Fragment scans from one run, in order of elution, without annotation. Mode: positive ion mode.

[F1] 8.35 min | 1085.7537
m/z	Relative intensity
115.078	13
222.060	10
258.106	10
313.175	11
331.952	12
413.259	9
549.423	12
573.395	9
911.645	11
1026.815	14
1082.747	24
1083.693	14
1083.740	13
1085.752	100

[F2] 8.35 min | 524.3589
m/z	Relative intensity
133.083	44
169.204	52
173.150	100
174.149	36
177.122	34
194.143	50
231.190	36
333.188	60
389.245	55
413.285	49
465.376	37
488.336	38
521.391	77
521.479	38

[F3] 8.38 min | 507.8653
m/z	Relative intensity
91.051	48
117.087	42
133.085	100
139.083	42
166.091	43
177.116	75
232.133	57
266.163	47
270.248	46
282.266	47
491.405	55
499.340	59
499.856	59
507.866	43

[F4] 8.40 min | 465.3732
m/z	Relative intensity
89.061	100
150.131	35
173.099	37
181.085	35
219.120	36
221.130	42
223.138	36
229.201	41
237.218	45
297.235	42
371.221	36
448.309	46
463.342	54
463.381	61

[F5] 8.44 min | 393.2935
m/z	Relative intensity
109.103	5
113.095	4
113.135	7
145.095	6
149.023	90
150.024	17
159.124	5
167.034	39
168.041	6
219.205	4
255.207	7
261.256	4
391.139	4
393.290	100

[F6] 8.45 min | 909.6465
m/z	Relative intensity
175.137	11
209.084	19
235.136	13
283.254	9
444.090	10
469.314	11
480.362	9
519.250	9
622.281	9
739.319	9
821.615	19
905.688	10
907.562	9
909.642	100

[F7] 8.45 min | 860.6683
m/z	Relative intensity
117.092	5
156.190	5
161.113	4
177.107	10
221.134	14
441.267	4
469.292	100
470.297	30
471.309	5
615.383	3
799.589	4
843.646	4
844.613	4
860.669	35

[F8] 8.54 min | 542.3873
m/z	Relative intensity
81.029	23
115.114	67
117.092	32
173.153	100
174.158	15
175.134	28
185.138	17
214.156	14
231.194	26
233.172	22
249.203	16
289.243	11
347.279	10
371.249	18

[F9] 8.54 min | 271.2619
m/z	Relative intensity
84.090	13
97.062	17
115.079	11
122.102	8
205.182	15
210.229	8
225.238	13
243.229	100
244.226	14
247.209	8
261.185	11
261.258	35
262.259	13

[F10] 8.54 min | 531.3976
m/z	Relative intensity
101.098	7
115.075	6
115.112	48
117.090	100
118.095	10
173.152	65
174.155	7
175.132	72
176.135	10
233.176	27
291.215	22
367.257	7
407.303	5
425.301	6

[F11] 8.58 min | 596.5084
m/z	Relative intensity
87.042	10
89.057	10
169.103	15
177.114	10
181.084	13
245.127	10
248.242	13
310.313	26
343.325	10
467.359	11
579.481	87
580.495	25
593.603	20
596.502	100

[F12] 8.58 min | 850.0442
m/z	Relative intensity
95.051	8
173.100	7
248.920	8
267.993	6
337.096	9
411.937	7
428.407	6
471.940	6
533.360	6
541.439	5
675.982	12
808.004	100
808.989	21
847.572	8

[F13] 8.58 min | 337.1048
m/z	Relative intensity
114.090	5
171.159	5
209.190	5
219.200	5
253.209	5
304.300	3
315.029	6
321.304	12
335.154	6
335.216	1
337.100	100

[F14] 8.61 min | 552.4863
m/z	Relative intensity
126.138	25
133.086	21
177.111	28
251.167	19
262.254	23
277.164	20
280.264	59
294.243	21
298.274	38
315.265	24
534.483	64
535.454	75
536.482	18
552.493	100

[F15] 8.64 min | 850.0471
m/z	Relative intensity
226.926	5
243.171	5
245.935	6
313.279	5
328.968	7
451.958	7
635.979	6
655.977	8
675.980	9
676.972	7
808.002	100
808.992	15
847.607	9
850.044	35

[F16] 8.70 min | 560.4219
m/z	Relative intensity
115.074	10
115.111	71
116.115	5
117.090	100
118.094	6
173.153	68
174.154	6
175.132	76
176.135	10
231.194	10
233.174	54
234.176	14
291.214	19
349.259	11

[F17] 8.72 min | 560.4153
m/z	Relative intensity
101.096	7
115.075	13
115.111	75
117.091	100
118.094	8
173.152	83
174.155	10
175.132	91
176.132	9
231.195	7
233.174	49
234.175	11
291.217	19
349.258	8

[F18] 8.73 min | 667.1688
m/z	Relative intensity
99.083	13
157.118	13
167.050	17
239.095	19
240.094	15
341.016	15
355.066	38
356.056	14
357.048	12
359.029	33
372.126	12
429.081	100
430.084	45
431.082	39

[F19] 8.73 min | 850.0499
m/z	Relative intensity
227.923	2
245.930	5
299.922	3
320.918	3
359.934	3
411.933	3
451.948	3
460.989	3
543.954	4
563.967	4
675.975	10
807.994	100
808.995	14
850.038	42

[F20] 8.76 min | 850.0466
m/z	Relative intensity
175.136	3
227.930	2
359.947	2
543.962	3
563.970	2
583.983	2
635.985	2
655.979	4
675.985	10
676.980	3
696.017	2
808.002	100
809.009	16
850.053	47

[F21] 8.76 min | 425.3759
m/z	Relative intensity
95.088	17
107.084	24
109.097	28
121.098	26
135.113	30
177.165	32
189.161	26
191.181	31
195.179	15
215.171	31
217.195	41
275.242	24
407.361	24
425.371	100

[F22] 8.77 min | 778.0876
m/z	Relative intensity
115.073	18
117.089	40
175.130	58
216.952	14
233.174	40
255.219	13
331.209	17
429.944	17
561.950	25
579.965	19
693.995	100
694.978	39
695.014	28
736.038	38

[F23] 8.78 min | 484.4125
m/z	Relative intensity
95.085	13
98.090	8
99.082	9
121.099	16
135.109	12
139.081	8
157.094	10
210.187	10
327.250	8
337.142	8
407.362	7
444.395	13
447.281	8
484.408	100

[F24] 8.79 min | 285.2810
m/z	Relative intensity
100.119	9
103.071	23
141.082	13
173.148	9
225.216	11
227.129	14
237.214	10
253.218	12
257.244	100
258.249	43
271.222	11
275.237	19
276.271	11
283.225	10

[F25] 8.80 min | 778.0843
m/z	Relative intensity
115.080	21
117.090	38
173.115	9
233.175	17
323.306	11
329.191	10
389.957	10
429.308	10
446.282	10
693.996	100
695.007	26
736.022	24
775.538	14
778.084	43

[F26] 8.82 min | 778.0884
m/z	Relative intensity
117.093	16
233.177	6
317.950	11
429.939	8
505.335	7
541.976	6
561.978	16
563.386	7
693.989	100
695.012	12
736.034	19
737.040	8
775.607	11
778.098	27

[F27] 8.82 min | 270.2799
m/z	Relative intensity
109.092	22
135.117	28
161.132	19
211.134	22
213.152	24
228.235	17
233.157	18
240.224	16
247.218	18
251.188	17
253.172	18
253.244	26
270.281	100

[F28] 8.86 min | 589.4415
m/z	Relative intensity
101.097	10
115.075	12
115.112	67
116.117	7
117.091	100
173.155	87
174.155	9
175.134	76
176.135	9
231.197	11
233.175	46
234.178	7
291.219	18
349.262	8

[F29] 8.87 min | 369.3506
m/z	Relative intensity
95.088	68
121.107	55
133.105	61
157.104	54
159.123	50
161.127	100
208.133	63
211.196	63
234.231	50
243.206	57
259.220	48
259.251	54
349.029	50
367.329	57

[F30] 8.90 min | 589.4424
m/z	Relative intensity
101.096	8
115.075	11
115.111	75
116.113	6
117.091	100
173.151	74
174.155	7
175.132	76
176.135	8
231.197	7
233.173	36
234.176	6
291.213	15
349.256	9

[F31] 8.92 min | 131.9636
m/z	Relative intensity
121.969	100
123.002	3

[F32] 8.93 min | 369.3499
m/z	Relative intensity
129.047	99
133.095	65
147.059	65
159.119	77
165.161	100
173.082	67
175.138	67
187.145	70
193.194	93
200.180	74
333.307	72
355.071	71
367.262	79
367.329	81

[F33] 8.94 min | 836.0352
m/z	Relative intensity
117.089	59
161.102	54
162.101	52
175.125	81
233.185	75
240.954	63
273.138	58
318.913	57
318.935	80
411.907	60
543.966	82
563.981	94
807.965	100
808.018	60

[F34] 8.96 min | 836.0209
m/z	Relative intensity
231.143	14
233.170	30
243.921	15
245.915	16
245.944	20
253.135	16
411.934	14
447.282	22
486.381	14
543.981	15
675.967	17
808.002	50
833.613	16
836.012	100

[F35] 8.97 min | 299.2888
m/z	Relative intensity
93.068	22
95.047	23
97.064	17
109.101	20
111.074	24
143.106	18
149.094	26
185.129	22
219.209	18
242.208	17
271.230	16
272.260	29
297.215	23
299.291	100

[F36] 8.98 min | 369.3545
m/z	Relative intensity
121.116	69
129.056	40
141.101	43
150.119	47
162.141	42
173.134	42
175.110	45
207.227	40
215.180	45
235.274	51
239.142	47
247.251	44
367.341	100
367.366	54

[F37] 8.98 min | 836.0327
m/z	Relative intensity
99.080	50
115.074	55
115.114	82
175.137	86
233.169	67
237.942	61
259.069	59
261.204	50
405.282	62
543.971	69
545.351	58
675.980	71
695.997	49
807.991	100

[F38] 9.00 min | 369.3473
m/z	Relative intensity
95.083	17
129.048	36
135.068	18
161.143	32
163.146	20
165.172	25
172.121	17
207.205	21
215.182	30
255.171	18
255.205	17
323.314	18
367.330	77
369.348	100

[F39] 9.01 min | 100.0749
m/z	Relative intensity
99.055	39
100.076	100

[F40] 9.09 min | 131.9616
m/z	Relative intensity
121.962	100

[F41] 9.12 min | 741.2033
m/z	Relative intensity
239.095	30
281.051	11
283.020	11
299.059	100
300.067	22
301.059	16
326.966	10
341.026	11
355.065	21
359.027	38
429.090	52
431.095	12
503.099	55
504.105	39

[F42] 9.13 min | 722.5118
m/z	Relative intensity
327.083	23
383.129	22
383.196	25
439.249	24
495.279	52
495.317	39
551.285	31
551.328	63
607.356	26
607.387	42
608.370	24
663.471	100
663.531	22
664.469	50

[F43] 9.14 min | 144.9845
m/z	Relative intensity
85.071	1
103.960	3
121.971	100
122.967	1
123.970	2
131.967	13
144.986	99

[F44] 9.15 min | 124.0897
m/z	Relative intensity
83.060	87
83.090	100

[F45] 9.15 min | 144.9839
m/z	Relative intensity
103.960	11
121.971	100
122.977	1
131.965	12
133.967	1
144.987	98

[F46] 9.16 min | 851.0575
m/z	Relative intensity
175.134	8
233.176	3
319.941	6
328.973	3
431.959	5
451.964	6
543.964	6
563.970	4
655.979	5
675.984	11
808.014	100
809.008	16
810.043	5
851.054	10

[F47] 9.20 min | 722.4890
m/z	Relative intensity
327.074	24
328.078	8
383.130	24
439.192	44
440.197	10
495.256	37
496.252	14
551.316	50
552.334	14
607.383	44
608.386	16
663.439	100
664.451	46
665.443	10

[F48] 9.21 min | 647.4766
m/z	Relative intensity
101.093	16
115.076	12
115.108	96
117.086	100
117.108	30
118.090	6
173.148	87
175.131	58
231.187	12
233.167	43
289.225	7
291.202	23
291.240	11
349.261	14

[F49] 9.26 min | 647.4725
m/z	Relative intensity
101.093	13
115.072	16
115.108	87
117.087	92
173.148	100
174.148	11
175.127	76
175.154	23
176.132	8
231.189	17
233.169	52
233.202	13
291.208	24
349.249	11

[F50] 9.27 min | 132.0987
m/z	Relative intensity
114.058	18
121.973	100
123.956	16

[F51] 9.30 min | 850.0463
m/z	Relative intensity
117.089	6
233.171	8
246.923	5
299.918	3
319.926	3
359.951	3
471.948	3
543.949	6
563.959	4
655.963	4
675.960	12
807.995	100
808.995	11
850.036	19

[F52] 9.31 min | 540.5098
m/z	Relative intensity
175.126	8
236.244	12
238.250	17
250.254	100
251.257	23
268.267	13
269.274	10
272.260	9
283.288	8
310.317	9
504.474	20
505.500	8
522.488	61
523.478	21

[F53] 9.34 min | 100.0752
m/z	Relative intensity
99.072	30
100.075	100
100.116	19

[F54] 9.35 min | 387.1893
m/z	Relative intensity
123.045	27
153.093	50
166.169	33
167.061	32
176.992	43
180.176	23
309.205	41
327.192	44
339.335	25
342.215	20
349.167	42
385.191	44
385.258	100
385.306	39

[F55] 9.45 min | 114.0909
m/z	Relative intensity
104.947	5
114.091	100

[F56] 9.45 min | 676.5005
m/z	Relative intensity
101.096	12
115.075	9
115.112	64
117.091	98
118.093	6
173.153	100
174.158	8
175.133	78
231.196	22
233.174	48
234.177	9
291.216	27
349.258	14
407.303	8

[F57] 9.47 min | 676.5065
m/z	Relative intensity
101.095	7
115.075	13
115.111	64
117.090	88
173.153	100
174.158	10
175.132	61
176.137	7
231.194	20
233.173	50
291.216	21
292.219	6
349.259	10
407.298	10

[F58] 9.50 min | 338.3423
m/z	Relative intensity
97.091	10
139.071	14
165.162	13
213.201	14
267.284	10
296.307	10
303.221	10
338.345	100

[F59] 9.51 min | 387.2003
m/z	Relative intensity
147.065	13
221.165	13
241.189	10
256.134	12
283.143	8
300.067	10
327.226	9
327.296	10
341.210	16
349.216	10
368.218	9
385.215	9
385.286	10
387.198	100

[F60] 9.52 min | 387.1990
m/z	Relative intensity
115.074	11
137.098	9
141.093	11
176.992	11
207.209	11
227.024	12
234.195	10
253.142	12
255.119	8
256.174	8
341.200	7
371.303	8
385.255	16
387.200	100

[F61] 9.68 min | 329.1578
m/z	Relative intensity
97.066	86
131.087	58
139.116	100
178.107	69
199.083	75
229.104	69
234.119	95
251.197	54
261.919	62
265.249	55
269.143	54
269.169	44
269.975	56
310.312	49

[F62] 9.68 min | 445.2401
m/z	Relative intensity
91.057	52
113.135	37
124.088	48
139.078	44
181.136	64
192.047	39
316.161	42
351.255	40
359.046	45
369.201	51
393.231	36
399.226	36
429.091	71
443.352	100

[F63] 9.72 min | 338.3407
m/z	Relative intensity
98.109	29
114.090	15
123.117	33
167.101	24
214.228	23
226.215	15
228.089	27
280.185	31
294.170	17
301.221	24
321.292	14
322.282	20
338.338	100

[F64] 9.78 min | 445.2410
m/z	Relative intensity
123.080	17
156.082	21
164.073	18
197.090	11
225.041	12
317.232	17
339.247	13
342.159	13
384.206	11
385.197	15
429.096	12
443.231	14
443.317	25
445.241	100

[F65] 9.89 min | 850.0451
m/z	Relative intensity
175.136	3
233.177	3
266.925	3
299.922	4
432.952	3
523.987	3
543.966	6
563.968	3
655.971	4
675.983	10
679.446	3
807.999	100
809.007	11
850.043	64

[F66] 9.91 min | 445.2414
m/z	Relative intensity
153.056	28
167.073	23
192.082	32
242.845	20
251.126	24
325.114	17
335.966	25
353.978	24
358.102	21
387.207	20
430.085	25
443.226	25
443.353	24
445.240	100

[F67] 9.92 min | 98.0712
m/z	Relative intensity
98.071	100

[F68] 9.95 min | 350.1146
m/z	Relative intensity
210.007	9
212.008	7
227.032	13
228.023	7
229.012	7
230.014	6
251.037	6
268.062	100
269.066	15
270.057	17
292.060	7
309.087	93
310.085	24
311.084	38

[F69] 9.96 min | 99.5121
m/z	Relative intensity
87.007	80
88.007	100
92.944	9
97.008	66

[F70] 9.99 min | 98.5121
m/z	Relative intensity
87.001	78
88.003	59
92.945	27
96.007	100
97.010	99

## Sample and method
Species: Homo sapiens
Instrument: maXis
Preparation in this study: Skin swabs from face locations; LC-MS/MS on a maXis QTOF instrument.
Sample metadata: material: facial skin swab; time: day 14, 88 hours after use; treatment: Colgate facial cleanser
Project: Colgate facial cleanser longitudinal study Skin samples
